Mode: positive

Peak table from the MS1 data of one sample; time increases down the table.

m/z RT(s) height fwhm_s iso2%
143.962 454 1.4e1 5 -
149.135 454 3.5e1 5 -
387.169 454 2.8e1 4 -
266.064 455 4.9e1 3 -
385.177 455 4.3e1 5 -
141.965 455 4.1e1 10 -
376.314 455 2.1e1 3 -
159.125 455 1.8e1 4 -
267.063 455 1.8e1 3 -
353.239 456 5.3e1 6 -
149.138 456 3.5e1 7 -
715.420 456 3.4e1 6 -
177.136 456 1.7e1 7 -
172.000 456 1.4e1 6 -
177.132 456 2.2e1 5 -
139.988 456 1.4e1 4 -
387.175 457 2.4e1 5 -
159.120 457 2.0e1 4 -
159.965 457 1.7e1 5 -
133.104 457 9.8e0 6 -
145.932 458 1.7e1 10 -
354.246 459 1.0e1 3 -
111.986 460 2.6e1 9 -
130.012 460 1.6e1 29 -
112.021 460 3.3e1 4 -
159.970 460 1.5e1 7 -
135.119 460 1.0e1 4 -
114.974 460 9.3e0 8 -
279.101 461 3.8e1 6 -
197.160 461 3.3e1 6 -
267.123 461 1.4e1 5 -
112.521 461 1.0e1 4 -
117.966 461 8.7e0 4 -
100.509 461 1.8e1 13 -
119.092 461 1.2e1 6 -
269.090 462 3.3e1 5 -
141.961 462 3.2e1 8 -
186.963 462 4.6e1 14 -
162.135 462 1.6e1 5 -
143.961 463 1.2e1 5 -
133.103 463 1.1e1 3 -
117.941 463 9.1e0 2 -
186.960 464 4.9e1 10 -
156.976 465 1.3e1 4 -
145.936 466 1.5e1 4 -
111.522 466 1.2e1 18 -
115.967 466 2.3e1 15 -
111.988 467 2.9e1 11 -
139.991 467 1.8e1 10 -
169.986 468 2.0e1 10 -
130.011 469 1.2e1 3 -
172.004 470 1.2e1 2 -
100.512 471 1.4e1 9 -
112.959 472 1.6e1 7 -
139.024 472 9.1e0 5 -
159.969 473 1.6e1 4 -
182.990 473 1.1e1 3 -
141.964 473 3.9e1 15 -
126.959 474 9.1e0 6 -
241.889 474 2.4e1 9 -
169.981 475 1.7e1 9 -
100.510 475 1.8e1 8 -
111.522 475 1.4e1 16 -
158.008 477 3.8e1 36 -
143.967 477 1.3e1 7 -
149.960 477 8.1e0 3 -
130.013 478 1.7e1 16 -
156.972 478 1.6e1 4 -
114.978 479 1.0e1 4 -
241.886 479 1.3e1 8 -
169.982 480 1.8e1 13 -
258.889 481 1.1e1 5 -
113.020 483 9.1e0 5 -
139.991 483 2.1e1 16 -
143.961 483 1.6e1 6 -
145.936 484 1.7e1 3 -
577.149 484 1.1e1 3 -
303.885 485 9.1e0 3 -
113.020 485 9.1e0 5 -
159.973 486 1.9e1 6 -
115.967 487 2.1e1 5 -
111.985 488 2.8e1 12 -
115.972 489 1.6e1 3 -
114.974 490 1.4e1 8 -
117.962 492 1.2e1 8 -
145.937 493 1.9e1 15 -
112.517 493 9.1e0 15 -
159.970 494 1.6e1 10 -
169.985 495 1.8e1 7 -
112.959 495 1.4e1 3 -
143.967 495 1.4e1 12 -
171.996 496 1.7e1 6 -
111.523 497 1.4e1 9 -
154.996 497 1.9e1 5 -
303.893 498 8.8e0 6 -
111.989 499 2.6e1 5 -
186.960 500 5.2e1 22 -
102.015 500 1.1e1 5 -
115.970 501 1.7e1 5 -
111.525 501 1.2e1 4 -
241.897 502 1.6e1 4 -
193.162 502 9.5e0 4 -
111.984 502 2.4e1 6 -
112.960 503 2.1e1 11 -
113.017 505 1.0e1 8 -
140.998 506 1.2e1 3 -
145.931 506 1.1e1 6 -
236.939 507 9.1e0 7 -
111.986 508 2.7e1 12 -
143.965 509 1.6e1 11 -
139.992 510 1.8e1 12 -
100.508 510 1.6e1 6 -
141.963 510 4.5e1 21 -
115.968 511 2.4e1 9 -
169.982 511 1.7e1 14 -
236.951 511 9.1e0 5 -
184.989 512 1.8e1 7 -
141.967 513 3.9e1 5 -
303.891 513 1.0e1 9 -
112.520 513 1.0e1 16 -
100.512 513 1.8e1 19 -
186.964 515 5.0e1 9 -
115.964 515 1.7e1 6 -
112.957 515 1.6e1 7 -
172.006 515 1.2e1 5 -
141.000 515 1.1e1 4 -
130.012 515 1.9e1 11 -
154.987 518 2.0e1 5 -
145.935 518 1.3e1 6 -
115.969 519 2.5e1 11 -
154.993 519 2.0e1 12 -
139.995 519 1.8e1 9 -
141.004 519 1.1e1 5 -
258.894 519 1.2e1 4 -
102.018 520 1.0e1 4 -
158.012 521 2.7e1 6 -
169.984 521 2.6e1 7 -
100.509 523 2.1e1 2 -
112.963 523 2.0e1 5 -
141.962 524 5.2e1 9 -
158.006 524 2.7e1 21 -
113.018 524 1.4e1 11 -
102.013 524 1.0e1 4 -
274.278 524 9.1e0 4 -
145.936 525 1.8e1 5 -
156.982 527 1.4e1 5 -
186.962 528 5.0e1 14 -
258.888 528 1.3e1 3 -
141.966 529 3.4e1 6 -
110.020 529 3.3e1 74 -
159.970 530 1.7e1 13 -
112.963 530 1.6e1 4 -
139.994 531 1.9e1 5 -
241.889 531 1.6e1 5 -
140.997 531 1.3e1 7 -
112.018 531 5.3e1 116 -
154.993 531 1.5e1 3 -
171.996 531 1.2e1 8 -
145.933 532 1.4e1 4 -
111.987 532 2.6e1 14 -
169.985 532 1.5e1 4 -
241.893 533 1.7e1 3 -
143.968 534 1.2e1 5 -
141.964 534 4.4e1 22 -
143.962 535 1.4e1 10 -
303.890 536 1.0e1 4 -
130.970 536 5.2e1 15 -
130.007 537 1.1e1 5 -
111.987 537 2.5e1 11 -
112.961 539 1.7e1 6 -
158.008 540 2.6e1 19 -
169.986 540 1.6e1 6 -
187.960 540 9.1e0 3 -
130.016 542 1.5e1 4 -
404.212 543 3.6e1 7 -
111.520 543 1.0e1 5 -
112.964 543 1.4e1 12 -
121.068 544 4.0e1 10 -
474.253 544 3.6e1 11 -
258.892 544 1.5e1 5 -
156.975 544 1.1e1 4 -
105.072 544 5.3e1 10 -
100.012 544 9.1e0 4 -
101.074 544 8.7e0 4 -
420.234 544 8.6e0 3 -
369.176 545 1.5e1 6 -
267.127 545 3.3e1 8 -
419.236 545 3.2e1 10 -
486.102 546 1.7e1 3 -
281.103 546 9.9e0 4 -
143.965 546 9.3e0 5 -
158.006 547 2.2e1 3 -
223.989 547 8.7e0 5 -
184.990 547 1.3e1 5 -
130.014 547 1.0e1 4 -
488.278 547 9.8e0 7 -
112.518 547 9.8e0 7 -
159.964 548 1.4e1 6 -
405.215 548 1.0e1 6 -
117.936 549 8.5e0 5 -
145.935 550 1.3e1 5 -
102.012 551 1.1e1 10 -
149.024 551 9.1e0 7 -
115.967 551 2.5e1 14 -
241.891 551 1.5e1 4 -
111.984 552 3.6e1 5 -
466.223 552 1.5e1 6 -
409.167 553 5.0e1 4 -
111.989 553 2.4e1 8 -
169.984 553 2.0e1 9 -
184.993 553 1.5e1 5 -
156.971 553 1.2e1 4 -
159.969 553 1.5e1 3 -
243.893 555 9.1e0 6 -
199.990 556 1.1e1 5 -
130.012 557 1.5e1 6 -
165.988 559 1.1e1 4 -
186.961 559 4.9e1 24 -
159.971 561 1.3e1 3 -
143.045 561 9.1e0 3 -
145.931 561 1.2e1 6 -
141.965 562 4.7e1 11 -
158.009 562 2.4e1 10 -
111.989 562 2.0e1 5 -
241.892 563 1.7e1 5 -
115.967 563 2.2e1 20 -
130.012 564 1.2e1 5 -
182.985 564 1.5e1 4 -
154.991 565 1.6e1 4 -
114.970 565 9.1e0 10 -
143.965 566 1.6e1 12 -
145.937 566 1.5e1 4 -
159.969 567 1.5e1 4 -
236.952 567 1.0e1 5 -
145.933 568 1.2e1 7 -
111.989 568 2.3e1 5 -
110.019 569 3.9e1 7 -
130.011 570 1.4e1 3 -
113.019 570 1.1e1 6 -
110.521 570 8.5e0 5 -
128.955 571 5.2e1 24 -
141.965 571 4.3e1 9 -
139.994 572 2.4e1 11 -
158.008 573 2.5e1 6 -
171.999 573 1.3e1 6 -
156.975 575 1.2e1 3 -
111.985 575 2.6e1 9 -
169.982 575 1.7e1 10 -
115.971 576 1.8e1 4 -
258.896 576 1.0e1 4 -
102.015 577 1.0e1 5 -
101.077 577 9.1e0 7 -
159.964 577 1.6e1 3 -
113.019 578 1.4e1 6 -
241.884 578 1.3e1 4 -
114.975 578 1.1e1 5 -
110.521 578 9.1e0 3 -
100.013 579 1.2e1 6 -
186.964 580 3.7e1 5 -
142.974 580 1.0e1 5 -
158.006 580 2.7e1 24 -
139.992 581 2.4e1 8 -
258.890 581 1.4e1 8 -
145.961 582 8.3e0 5 -
303.885 582 9.4e0 7 -
241.894 583 1.5e1 3 -
172.002 583 1.5e1 5 -
186.959 584 4.5e1 4 -
111.522 585 2.2e1 51 -
113.017 585 1.3e1 7 -
115.967 588 2.0e1 15 -
111.520 588 1.6e1 5 -
130.015 588 1.4e1 9 -
153.985 588 1.3e1 3 -
110.022 589 3.3e1 5 -
184.989 589 1.5e1 4 -
159.974 589 1.4e1 6 -
128.955 591 4.4e1 21 -
183.085 591 2.7e1 4 -
130.010 591 1.5e1 15 -
141.963 592 4.9e1 27 -
169.987 592 1.5e1 3 -
126.963 593 9.7e0 4 -
114.970 593 9.5e0 4 -
182.967 594 1.5e1 5 -
100.510 594 2.6e1 48 -
183.082 596 2.7e1 5 -
112.519 597 1.4e1 7 -
111.985 598 2.4e1 3 -
143.962 598 1.6e1 5 -
241.891 600 1.7e1 8 -
141.966 600 3.3e1 2 -
415.222 600 2.5e1 7 -
171.997 601 1.1e1 7 -
102.017 601 1.3e1 5 -
111.521 602 2.3e1 40 -
159.969 602 1.3e1 10 -
446.252 602 1.1e1 4 -
100.016 603 9.1e0 4 -
130.014 603 1.4e1 4 -
112.517 604 1.5e1 5 -
158.008 605 2.0e1 11 -
115.968 605 2.7e1 33 -
140.995 605 1.3e1 3 -
139.989 606 2.5e1 3 -
154.992 606 2.1e1 7 -
184.985 606 1.9e1 4 -
143.966 607 2.2e1 9 -
114.975 607 1.1e1 3 -
141.963 608 4.5e1 12 -
117.964 609 1.5e1 4 -
112.520 609 1.3e1 9 -
130.010 610 1.6e1 8 -
130.970 610 4.1e1 35 -
159.972 610 1.3e1 5 -
346.306 610 1.1e1 7 -
140.994 611 1.3e1 3 -
186.964 611 4.9e1 8 -
110.020 612 3.5e1 51 -
114.977 612 1.6e1 3 -
346.299 612 1.5e1 6 -
241.887 613 1.5e1 9 -
113.016 613 1.0e1 8 -
701.351 614 2.1e1 5 -
135.120 614 9.1e0 8 -
677.383 614 2.3e1 3 -
515.314 614 1.4e1 3 -
367.153 615 4.6e1 6 -
360.321 615 1.9e1 4 -
568.239 615 1.1e1 3 -
366.648 616 1.1e1 4 -
261.223 616 3.4e1 3 -
336.271 616 1.5e1 4 -
695.417 617 3.3e1 8 -
139.995 617 2.7e1 7 -
241.894 617 2.2e1 2 -
368.148 617 2.0e1 6 -
733.316 617 9.1e0 4 -
111.986 617 2.4e1 3 -
143.963 618 1.9e1 15 -
702.358 618 1.3e1 4 -
366.656 618 1.0e1 5 -
140.999 619 1.2e1 7 -
732.292 619 1.2e1 5 -
569.249 619 9.1e0 6 -
112.965 620 1.4e1 14 -
153.982 620 9.1e0 4 -
130.017 620 8.7e0 4 -
110.022 620 3.3e1 5 -
112.956 620 1.3e1 5 -
241.894 621 1.4e1 5 -
261.229 622 2.4e1 4 -
126.964 623 9.6e0 5 -
141.964 624 3.4e1 10 -
169.979 625 1.6e1 5 -
497.322 625 4.9e1 4 -
112.518 625 1.4e1 19 -
142.959 625 9.1e0 3 -
241.890 626 2.0e1 6 -
700.371 626 1.8e1 7 -
130.011 626 1.5e1 15 -
113.016 626 1.2e1 13 -
659.368 626 3.5e1 3 -
139.992 626 2.8e1 5 -
117.966 627 9.1e0 5 -
128.954 628 4.2e1 12 -
159.969 628 1.3e1 9 -
171.998 628 9.1e0 5 -
112.521 628 1.3e1 3 -
100.013 630 1.2e1 3 -
367.149 630 3.1e1 8 -
139.994 630 2.6e1 11 -
730.297 631 5.1e1 4 -
731.306 632 2.3e1 6 -
515.335 632 1.6e1 6 -
112.519 632 1.6e1 4 -
497.312 633 1.6e1 3 -
699.368 633 4.4e1 10 -
335.267 633 3.5e1 10 -
261.223 634 2.3e1 6 -
261.228 634 2.4e1 5 -
115.966 634 1.9e1 8 -
100.013 634 1.1e1 7 -
117.961 635 1.2e1 2 -
169.982 635 1.1e1 9 -
659.368 635 1.0e1 4 -
113.014 635 1.0e1 6 -
111.988 635 1.5e1 9 -
159.971 635 1.1e1 4 -
184.989 636 1.8e1 11 -
158.004 636 2.1e1 7 -
112.959 637 1.3e1 12 -
113.020 637 1.2e1 11 -
130.971 639 3.6e1 9 -
101.011 640 1.1e1 4 -
130.014 640 1.2e1 9 -
261.230 641 1.3e1 4 -
117.964 641 1.4e1 5 -
141.003 641 1.2e1 9 -
101.074 641 1.1e1 8 -
